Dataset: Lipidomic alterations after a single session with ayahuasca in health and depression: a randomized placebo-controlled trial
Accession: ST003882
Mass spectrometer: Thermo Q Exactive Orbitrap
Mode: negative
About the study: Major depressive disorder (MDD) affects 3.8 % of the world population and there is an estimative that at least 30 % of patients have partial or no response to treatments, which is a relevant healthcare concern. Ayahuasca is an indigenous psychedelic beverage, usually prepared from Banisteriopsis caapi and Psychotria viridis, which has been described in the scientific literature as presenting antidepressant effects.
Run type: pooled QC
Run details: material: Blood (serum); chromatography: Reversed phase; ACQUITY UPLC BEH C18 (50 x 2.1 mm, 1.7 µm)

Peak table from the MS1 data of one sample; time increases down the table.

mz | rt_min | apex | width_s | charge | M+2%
417.095 | 7.47 | 1.4e5 | 5 | - | -
445.257 | 7.47 | 1.2e5 | 10 | - | -
113.024 | 7.47 | 8.1e4 | 9 | - | -
165.041 | 7.47 | 7.8e4 | 35 | - | -
116.080 | 7.47 | 7.6e4 | 56 | - | -
116.929 | 7.47 | 7.5e4 | 12 | - | -
104.332 | 7.47 | 7.4e4 | 7 | - | -
470.260 | 7.47 | 7.1e4 | 7 | - | -
512.839 | 7.47 | 7.0e4 | 7 | - | -
136.863 | 7.47 | 6.6e4 | 9 | - | -
353.014 | 7.48 | 3.7e5 | 8 | 1 | -
618.299 | 7.48 | 3.2e5 | 12 | - | -
513.303 | 7.48 | 1.4e5 | 10 | - | -
492.247 | 7.48 | 1.1e5 | 13 | - | -
510.329 | 7.48 | 1.1e5 | 9 | - | -
620.296 | 7.48 | 9.0e4 | 10 | - | -
331.176 | 7.48 | 9.0e4 | 15 | - | -
417.546 | 7.48 | 8.7e4 | 6 | - | -
213.016 | 7.48 | 8.5e4 | 5 | - | -
375.202 | 7.48 | 7.1e4 | 11 | - | -
319.034 | 7.48 | 6.8e4 | 10 | - | -
591.280 | 7.49 | 1.9e5 | 10 | 1 | -
417.554 | 7.49 | 1.3e5 | 5 | - | -
141.063 | 7.49 | 1.0e5 | 7 | - | -
531.284 | 7.49 | 8.5e4 | 20 | - | -
316.925 | 7.49 | 8.2e4 | 11 | - | -
369.301 | 7.49 | 7.4e4 | 16 | - | -
171.020 | 7.50 | 1.1e5 | 81 | - | -
415.234 | 7.50 | 8.8e4 | 24 | - | -
300.081 | 7.50 | 8.7e4 | 10 | - | -
415.197 | 7.50 | 7.7e4 | 6 | - | -
175.097 | 7.50 | 7.2e4 | 18 | - | -
361.012 | 7.50 | 6.9e4 | 15 | - | -
301.129 | 7.50 | 6.9e4 | 5 | - | -
141.011 | 7.52 | 2.3e5 | 10 | - | -
111.020 | 7.52 | 9.2e4 | 28 | - | -
400.307 | 7.52 | 8.1e4 | 7 | - | -
614.984 | 7.52 | 7.0e4 | 9 | - | -
256.958 | 7.52 | 6.8e4 | 7 | - | -
216.919 | 7.53 | 1.2e5 | 36 | - | -
289.129 | 7.53 | 8.3e4 | 14 | - | -
311.296 | 7.53 | 7.7e4 | 40 | - | -
137.061 | 7.53 | 7.6e4 | 21 | - | -
539.346 | 7.53 | 7.0e4 | 3 | - | -
142.910 | 7.54 | 6.9e4 | 27 | - | -
522.239 | 7.55 | 9.0e4 | 12 | - | -
345.155 | 7.55 | 7.1e4 | 14 | - | -
269.013 | 7.55 | 7.1e4 | 9 | - | -
146.960 | 7.57 | 1.1e5 | 8 | - | -
276.931 | 7.57 | 8.6e4 | 13 | - | -
270.252 | 7.57 | 8.0e4 | 17 | - | -
217.090 | 7.58 | 1.0e5 | 15 | - | -
209.004 | 7.58 | 8.9e4 | 41 | - | -
396.983 | 7.58 | 8.1e4 | 18 | - | -
171.066 | 7.58 | 7.5e4 | 39 | - | -
123.056 | 7.58 | 7.2e4 | 13 | - | -
476.985 | 7.58 | 7.1e4 | 11 | - | -
408.870 | 7.59 | 1.0e5 | 56 | - | -
394.981 | 7.59 | 8.3e4 | 5 | - | -
282.252 | 7.59 | 7.7e4 | 13 | - | -
532.981 | 7.59 | 7.3e4 | 4 | - | -
259.155 | 7.59 | 7.0e4 | 8 | - | -
233.978 | 7.60 | 9.3e4 | 21 | - | -
191.108 | 7.60 | 7.6e4 | 10 | - | -
364.928 | 7.60 | 7.6e4 | 24 | - | -
217.014 | 7.61 | 2.3e5 | 13 | - | -
140.972 | 7.61 | 1.3e5 | 29 | - | -
375.202 | 7.61 | 8.1e4 | 5 | - | -
153.092 | 7.61 | 7.3e4 | 38 | - | -
146.972 | 7.63 | 1.4e5 | 23 | - | -
146.960 | 7.64 | 1.1e5 | 22 | - | -
122.025 | 7.64 | 7.2e4 | 20 | - | -
141.011 | 7.65 | 2.2e5 | 12 | - | -
216.989 | 7.65 | 9.5e4 | 7 | - | -
234.928 | 7.65 | 7.7e4 | 11 | - | -
219.999 | 7.66 | 7.0e4 | 25 | - | -
403.197 | 7.68 | 7.8e4 | 11 | - | -
227.092 | 7.68 | 7.1e4 | 22 | - | -
283.192 | 7.69 | 9.0e4 | 36 | - | -
378.059 | 7.69 | 7.0e4 | 12 | - | -
393.905 | 7.70 | 1.1e5 | 38 | - | -
816.575 | 7.70 | 9.6e4 | 4 | - | -
141.063 | 7.70 | 9.2e4 | 6 | - | -
125.900 | 7.70 | 9.0e4 | 19 | - | -
361.187 | 7.70 | 8.4e4 | 10 | - | -
290.906 | 7.70 | 7.0e4 | 4 | - | -
256.958 | 7.70 | 6.9e4 | 7 | - | -
229.045 | 7.70 | 6.8e4 | 9 | - | -
442.866 | 7.71 | 8.6e4 | 27 | - | -
333.156 | 7.71 | 7.7e4 | 10 | - | -
190.895 | 7.73 | 1.0e5 | 30 | - | -
217.088 | 7.73 | 8.8e4 | 10 | - | -
356.977 | 7.73 | 8.4e4 | 13 | - | -
336.894 | 7.73 | 7.9e4 | 24 | - | -
255.961 | 7.74 | 9.0e4 | 82 | - | -
375.166 | 7.74 | 8.7e4 | 44 | - | -
146.971 | 7.75 | 8.5e4 | 21 | - | -
487.290 | 7.75 | 7.6e4 | 7 | - | -
465.573 | 7.75 | 7.0e4 | 10 | - | -
141.023 | 7.78 | 2.5e5 | 30 | - | -
294.888 | 7.78 | 1.8e5 | 42 | - | -
435.861 | 7.78 | 1.0e5 | 18 | - | -
396.146 | 7.78 | 8.9e4 | 15 | - | -
209.004 | 7.78 | 7.4e4 | 9 | - | -
163.040 | 7.79 | 1.1e5 | 38 | - | -
117.056 | 7.79 | 7.9e4 | 8 | - | -
406.936 | 7.79 | 7.2e4 | 21 | - | -
332.884 | 7.79 | 6.9e4 | 26 | - | -
334.993 | 7.79 | 6.8e4 | 7 | - | -
129.019 | 7.80 | 1.0e5 | 27 | - | -
149.009 | 7.80 | 7.5e4 | 5 | - | -
183.005 | 7.81 | 7.6e4 | 16 | - | -
580.362 | 7.82 | 2.1e5 | 14 | - | -
225.113 | 7.82 | 7.8e4 | 22 | - | -
345.192 | 7.82 | 7.5e4 | 7 | - | -
625.237 | 7.84 | 6.8e4 | 6 | - | -
136.017 | 7.84 | 6.8e4 | 21 | - | -
301.078 | 7.85 | 1.1e5 | 34 | - | -
356.977 | 7.85 | 7.1e4 | 7 | - | -
430.835 | 7.86 | 1.1e5 | 31 | - | -
229.045 | 7.86 | 8.1e4 | 7 | - | -
251.148 | 7.86 | 8.0e4 | 16 | - | -
569.223 | 7.87 | 1.3e5 | 19 | - | -
231.087 | 7.87 | 1.0e5 | 54 | - | -
259.119 | 7.89 | 8.2e4 | 66 | - | -
389.182 | 7.89 | 7.8e4 | 33 | - | -
169.123 | 7.89 | 7.7e4 | 11 | - | -
337.205 | 7.89 | 7.3e4 | 9 | - | -
598.219 | 7.89 | 6.9e4 | 7 | - | -
243.197 | 7.89 | 6.8e4 | 12 | - | -
512.838 | 7.90 | 1.0e5 | 24 | - | -
270.899 | 7.90 | 9.9e4 | 30 | - | -
372.865 | 7.90 | 7.8e4 | 27 | - | -
178.124 | 7.90 | 7.3e4 | 7 | - | -
461.240 | 7.90 | 6.9e4 | 6 | - | -
375.203 | 7.90 | 6.9e4 | 4 | - | -
157.006 | 7.91 | 9.5e4 | 22 | - | -
475.254 | 7.91 | 8.0e4 | 7 | - | -
225.150 | 7.91 | 7.7e4 | 13 | - | -
215.165 | 7.92 | 8.5e4 | 13 | - | -
153.092 | 7.92 | 8.3e4 | 18 | - | -
381.033 | 7.94 | 6.8e4 | 10 | - | -
314.916 | 7.94 | 6.7e4 | 33 | - | -
141.024 | 7.95 | 2.3e5 | 6 | - | -
227.129 | 7.95 | 8.7e4 | 3 | - | -
209.004 | 7.95 | 8.5e4 | 5 | - | -
255.124 | 7.95 | 7.8e4 | 9 | - | -
294.179 | 7.95 | 7.0e4 | 4 | - | -
341.196 | 7.95 | 6.9e4 | 20 | - | -
415.198 | 7.95 | 6.9e4 | 12 | - | -
467.286 | 7.96 | 2.0e5 | 10 | - | -
845.610 | 7.96 | 1.9e5 | 37 | - | -
465.044 | 7.96 | 1.1e5 | 12 | - | -
224.023 | 7.96 | 9.7e4 | 10 | - | -
217.108 | 7.96 | 9.7e4 | 44 | - | -
313.238 | 7.96 | 9.6e4 | 4 | - | -
327.254 | 7.96 | 9.0e4 | 19 | - | -
149.061 | 7.96 | 9.0e4 | 36 | - | -
145.087 | 7.96 | 7.4e4 | 11 | - | -
169.017 | 7.96 | 7.0e4 | 32 | - | -
567.224 | 7.97 | 2.3e5 | 33 | 1 | -
624.236 | 7.97 | 1.7e5 | 22 | - | -
271.228 | 7.97 | 1.5e5 | 17 | - | -
118.041 | 7.97 | 1.0e5 | 8 | - | -
186.114 | 7.97 | 9.7e4 | 50 | - | -
245.997 | 7.99 | 1.4e5 | 33 | - | -
239.129 | 7.99 | 1.4e5 | 24 | - | -
572.804 | 7.99 | 1.0e5 | 27 | - | -
494.827 | 7.99 | 9.5e4 | 6 | - | -
287.045 | 8.00 | 1.0e5 | 12 | - | -
299.187 | 8.00 | 8.0e4 | 7 | - | -
775.613 | 8.00 | 8.0e4 | 4 | - | -
407.187 | 8.01 | 1.1e5 | 14 | - | -
270.899 | 8.01 | 1.0e5 | 10 | - | -
343.176 | 8.01 | 8.2e4 | 26 | - | -
223.028 | 8.01 | 6.7e4 | 24 | - | -
397.332 | 8.02 | 7.4e4 | 6 | - | -
452.073 | 8.04 | 1.3e5 | 13 | - | -
454.292 | 8.04 | 1.2e5 | 4 | - | -
434.933 | 8.04 | 1.1e5 | 4 | - | -
192.139 | 8.04 | 9.9e4 | 10 | - | -
487.209 | 8.04 | 9.8e4 | 9 | - | -
358.946 | 8.04 | 9.3e4 | 7 | - | -
621.262 | 8.04 | 7.5e4 | 7 | - | -
549.259 | 8.05 | 1.2e5 | 15 | - | -
334.993 | 8.05 | 6.8e4 | 6 | - | -
131.061 | 8.06 | 1.2e5 | 4 | - | -
299.150 | 8.06 | 1.1e5 | 56 | - | -
122.033 | 8.06 | 1.1e5 | 39 | - | -
245.103 | 8.06 | 1.1e5 | 22 | - | -
529.269 | 8.06 | 9.2e4 | 8 | - | -
789.613 | 8.06 | 8.5e4 | 16 | - | -
844.608 | 8.07 | 3.8e5 | 14 | - | -
687.573 | 8.07 | 2.5e5 | 18 | - | -
216.004 | 8.07 | 1.1e5 | 47 | - | -
418.914 | 8.07 | 1.0e5 | 28 | - | -
301.166 | 8.07 | 9.4e4 | 56 | - | -
139.077 | 8.07 | 7.5e4 | 8 | - | -
479.287 | 8.08 | 1.3e5 | 13 | - | -
495.442 | 8.08 | 1.1e5 | 7 | - | -
149.061 | 8.08 | 9.2e4 | 6 | - | -
319.034 | 8.08 | 8.8e4 | 25 | - | -
659.550 | 8.10 | 3.7e5 | 19 | - | -
597.218 | 8.10 | 2.4e5 | 35 | - | -
685.600 | 8.10 | 1.4e5 | 18 | - | -
403.197 | 8.10 | 1.1e5 | 9 | - | -
301.130 | 8.10 | 1.0e5 | 9 | - | -
471.263 | 8.10 | 8.3e4 | 13 | - | -
313.165 | 8.11 | 1.4e5 | 18 | - | -
203.983 | 8.11 | 1.3e5 | 10 | - | -
197.963 | 8.11 | 1.0e5 | 8 | - | -
229.144 | 8.11 | 1.0e5 | 10 | - | -
158.989 | 8.11 | 8.3e4 | 5 | - | -
315.181 | 8.11 | 8.3e4 | 9 | - | -
141.011 | 8.12 | 3.0e5 | 27 | - | -
843.594 | 8.12 | 3.0e5 | 31 | - | -
300.081 | 8.12 | 1.4e5 | 23 | - | -
234.976 | 8.12 | 9.4e4 | 8 | - | -
227.092 | 8.12 | 9.3e4 | 5 | - | -
548.258 | 8.13 | 2.8e5 | 35 | - | -
331.140 | 8.13 | 2.2e5 | 10 | - | -
113.061 | 8.13 | 1.4e5 | 35 | - | -
660.554 | 8.13 | 1.4e5 | 21 | 1 | -
155.108 | 8.13 | 1.3e5 | 27 | - | -
599.215 | 8.13 | 1.2e5 | 26 | - | -
459.262 | 8.13 | 1.1e5 | 4 | - | -
598.220 | 8.13 | 1.1e5 | 9 | - | -
145.087 | 8.13 | 1.0e5 | 10 | - | -
375.203 | 8.13 | 8.4e4 | 13 | - | -
336.910 | 8.15 | 1.5e5 | 24 | - | -
116.080 | 8.15 | 1.4e5 | 4 | - | -
243.160 | 8.15 | 1.3e5 | 12 | - | -
248.080 | 8.16 | 1.8e5 | 28 | - | -
472.283 | 8.16 | 1.4e5 | 6 | - | -
625.237 | 8.16 | 1.3e5 | 11 | - | -
241.181 | 8.16 | 1.3e5 | 21 | - | -
415.198 | 8.16 | 1.1e5 | 4 | - | -
516.301 | 8.16 | 1.0e5 | 7 | - | -
359.208 | 8.16 | 9.4e4 | 19 | - | -
465.235 | 8.16 | 9.0e4 | 7 | - | -
269.140 | 8.16 | 8.9e4 | 7 | - | -
255.949 | 8.16 | 8.3e4 | 12 | - | -
141.023 | 8.17 | 2.4e5 | 12 | - | -
434.933 | 8.17 | 1.9e5 | 16 | - | -
445.268 | 8.17 | 1.7e5 | 9 | - | -
227.129 | 8.17 | 1.1e5 | 24 | - | -
354.014 | 8.17 | 1.0e5 | 5 | - | -
187.098 | 8.18 | 2.1e5 | 15 | - | -
816.576 | 8.18 | 2.0e5 | 7 | - | -
532.286 | 8.18 | 1.4e5 | 15 | - | -
586.336 | 8.18 | 1.2e5 | 6 | - | -
681.578 | 8.18 | 1.1e5 | 13 | - | -
337.311 | 8.18 | 9.9e4 | 4 | - | -
225.113 | 8.18 | 8.6e4 | 9 | - | -
425.053 | 8.18 | 7.8e4 | 9 | - | -
375.166 | 8.19 | 1.2e5 | 25 | - | -
405.213 | 8.19 | 1.1e5 | 4 | - | -
525.309 | 8.19 | 1.1e5 | 11 | - | -
283.155 | 8.19 | 1.0e5 | 13 | - | -
857.519 | 8.21 | 3.1e5 | 6 | 1 | -
351.221 | 8.21 | 1.9e5 | 44 | - | -
126.905 | 8.21 | 1.6e5 | 32 | - | -
345.156 | 8.21 | 1.2e5 | 17 | - | -
378.059 | 8.21 | 1.0e5 | 9 | - | -
299.186 | 8.21 | 9.6e4 | 6 | - | -
496.890 | 8.21 | 9.0e4 | 10 | - | -
249.150 | 8.21 | 8.3e4 | 27 | - | -
112.002 | 8.22 | 1.6e5 | 68 | - | -
690.338 | 8.22 | 1.6e5 | 18 | - | -
178.095 | 8.22 | 1.4e5 | 63 | - | -
125.043 | 8.22 | 1.1e5 | 28 | - | -
440.250 | 8.22 | 1.1e5 | 10 | - | -
154.998 | 8.22 | 1.1e5 | 9 | - | -
134.865 | 8.22 | 8.5e4 | 5 | - | -
300.263 | 8.23 | 1.7e5 | 29 | - | -
438.278 | 8.23 | 1.6e5 | 15 | - | -
229.108 | 8.23 | 1.5e5 | 7 | - | -
168.020 | 8.23 | 1.5e5 | 24 | - | -
446.261 | 8.23 | 1.4e5 | 17 | - | -
453.394 | 8.23 | 1.0e5 | 15 | - | -
287.045 | 8.23 | 9.9e4 | 9 | - | -
375.894 | 8.23 | 9.3e4 | 11 | - | -
621.263 | 8.23 | 8.2e4 | 7 | - | -
242.221 | 8.24 | 2.9e5 | 44 | - | -
215.129 | 8.24 | 1.5e5 | 32 | - | -
358.946 | 8.24 | 1.3e5 | 6 | - | -
213.015 | 8.24 | 1.2e5 | 15 | - | -
543.321 | 8.24 | 1.1e5 | 7 | - | -
382.012 | 8.24 | 1.0e5 | 17 | - | -
183.005 | 8.24 | 7.5e4 | 7 | - | -
407.265 | 8.26 | 2.9e5 | 66 | - | -
492.247 | 8.26 | 2.7e5 | 32 | - | -
199.098 | 8.26 | 2.1e5 | 16 | - | -
327.180 | 8.26 | 1.7e5 | 43 | - | -
259.155 | 8.26 | 1.5e5 | 10 | - | -
127.040 | 8.26 | 1.5e5 | 35 | - | -
473.282 | 8.26 | 1.4e5 | 6 | - | -
155.108 | 8.26 | 1.0e5 | 4 | - | -
221.999 | 8.26 | 9.7e4 | 5 | - | -
301.078 | 8.26 | 9.1e4 | 7 | - | -
495.442 | 8.26 | 8.7e4 | 5 | - | -
833.518 | 8.27 | 2.6e5 | 5 | - | -
763.588 | 8.27 | 2.1e5 | 23 | - | -
621.299 | 8.27 | 1.2e5 | 6 | - | -
178.124 | 8.27 | 9.5e4 | 14 | - | -
255.124 | 8.27 | 9.4e4 | 8 | - | -
641.261 | 8.28 | 1.6e5 | 20 | - | -
561.451 | 8.28 | 1.1e5 | 6 | - | -
588.306 | 8.28 | 1.0e5 | 6 | - | -
625.288 | 8.28 | 1.0e5 | 10 | - | -
413.221 | 8.28 | 8.8e4 | 5 | - | -
465.571 | 8.29 | 3.4e5 | 23 | 1 | -
359.171 | 8.29 | 1.6e5 | 18 | - | -
333.155 | 8.29 | 1.6e5 | 6 | - | -
100.934 | 8.29 | 1.2e5 | 6 | - | -
253.145 | 8.29 | 9.1e4 | 10 | - | -
157.051 | 8.31 | 1.5e5 | 15 | - | -
141.061 | 8.31 | 1.4e5 | 41 | - | -
243.160 | 8.31 | 1.2e5 | 12 | - | -
217.088 | 8.31 | 1.1e5 | 32 | - | -
131.071 | 8.31 | 1.0e5 | 4 | - | -
390.914 | 8.31 | 1.0e5 | 7 | - | -
317.197 | 8.31 | 1.0e5 | 6 | - | -
253.217 | 8.33 | 2.6e5 | 37 | - | -
415.233 | 8.33 | 1.5e5 | 32 | - | -
347.172 | 8.33 | 1.3e5 | 9 | - | -
285.207 | 8.33 | 1.3e5 | 15 | - | -
487.209 | 8.33 | 1.2e5 | 5 | - | -
264.946 | 8.33 | 9.0e4 | 7 | - | -
379.252 | 8.34 | 2.4e5 | 35 | - | -
239.094 | 8.34 | 1.4e5 | 7 | - | -
306.027 | 8.34 | 9.7e4 | 5 | - | -
171.020 | 8.34 | 9.0e4 | 15 | - | -
141.011 | 8.35 | 3.2e5 | 10 | - | -
466.434 | 8.35 | 1.8e5 | 15 | - | -
228.045 | 8.35 | 1.8e5 | 45 | - | -
660.554 | 8.35 | 1.7e5 | 9 | - | -
495.318 | 8.35 | 1.5e5 | 10 | - | -
217.108 | 8.35 | 1.4e5 | 12 | - | -
845.673 | 8.35 | 1.4e5 | 6 | - | -
255.949 | 8.35 | 1.2e5 | 7 | - | -
241.145 | 8.35 | 1.1e5 | 7 | - | -
276.943 | 8.35 | 1.1e5 | 10 | - | -
163.040 | 8.35 | 1.0e5 | 5 | - | -
509.350 | 8.37 | 2.4e5 | 9 | - | -
200.174 | 8.37 | 1.8e5 | 7 | - | -
183.033 | 8.37 | 1.3e5 | 42 | - | -
599.215 | 8.37 | 1.0e5 | 7 | - | -
252.978 | 8.37 | 8.6e4 | 5 | - | -
883.534 | 8.38 | 1.4e5 | 9 | - | -
411.348 | 8.38 | 1.4e5 | 23 | - | -
158.989 | 8.38 | 1.1e5 | 4 | - | -
472.281 | 8.38 | 9.1e4 | 6 | - | -
694.247 | 8.39 | 1.4e5 | 7 | - | -
203.983 | 8.39 | 1.3e5 | 7 | - | -
341.196 | 8.39 | 1.3e5 | 5 | - | -
647.511 | 8.40 | 2.4e5 | 27 | - | -
412.896 | 8.40 | 2.0e5 | 20 | - | -
529.269 | 8.40 | 1.6e5 | 15 | - | -
229.108 | 8.40 | 1.6e5 | 6 | - | -
215.165 | 8.40 | 1.3e5 | 15 | - | -
466.584 | 8.40 | 1.2e5 | 5 | - | -
217.090 | 8.40 | 1.0e5 | 11 | - | -
517.280 | 8.41 | 1.9e5 | 14 | - | -
318.995 | 8.41 | 1.7e5 | 36 | - | -
565.267 | 8.41 | 1.4e5 | 7 | - | -
186.113 | 8.41 | 1.4e5 | 8 | - | -
173.118 | 8.41 | 1.3e5 | 9 | - | -
131.071 | 8.41 | 1.3e5 | 11 | - | -
142.012 | 8.41 | 1.2e5 | 16 | - | -
441.018 | 8.41 | 1.1e5 | 8 | - | -
245.103 | 8.41 | 1.1e5 | 11 | - | -
343.176 | 8.41 | 1.0e5 | 12 | - | -
145.087 | 8.41 | 8.3e4 | 7 | - | -
331.140 | 8.43 | 2.0e5 | 36 | - | -
466.265 | 8.43 | 1.5e5 | 12 | - | -
216.917 | 8.43 | 1.4e5 | 33 | - | -
390.295 | 8.43 | 1.3e5 | 9 | - | -
389.182 | 8.43 | 1.2e5 | 10 | - | -
586.335 | 8.44 | 2.1e5 | 9 | - | -
731.477 | 8.44 | 2.0e5 | 7 | - | -
431.228 | 8.44 | 1.8e5 | 12 | - | -
778.587 | 8.44 | 1.7e5 | 7 | - | -
676.292 | 8.44 | 1.5e5 | 5 | - | -
408.286 | 8.44 | 1.4e5 | 18 | - | -
140.972 | 8.44 | 1.4e5 | 33 | - | -
345.155 | 8.44 | 1.3e5 | 12 | - | -
224.993 | 8.44 | 1.3e5 | 19 | - | -
474.853 | 8.44 | 1.2e5 | 40 | - | -
333.155 | 8.44 | 1.2e5 | 8 | - | -
172.142 | 8.45 | 2.5e5 | 62 | - | -
401.218 | 8.45 | 2.2e5 | 20 | - | -
375.996 | 8.45 | 2.1e5 | 15 | - | -
495.346 | 8.45 | 2.0e5 | 7 | - | -
841.577 | 8.45 | 1.9e5 | 7 | - | -
257.240 | 8.45 | 1.8e5 | 33 | - | -
174.992 | 8.45 | 1.8e5 | 13 | - | -
517.301 | 8.45 | 1.7e5 | 13 | - | -
437.025 | 8.45 | 1.6e5 | 28 | - | -
478.933 | 8.45 | 1.3e5 | 9 | - | -
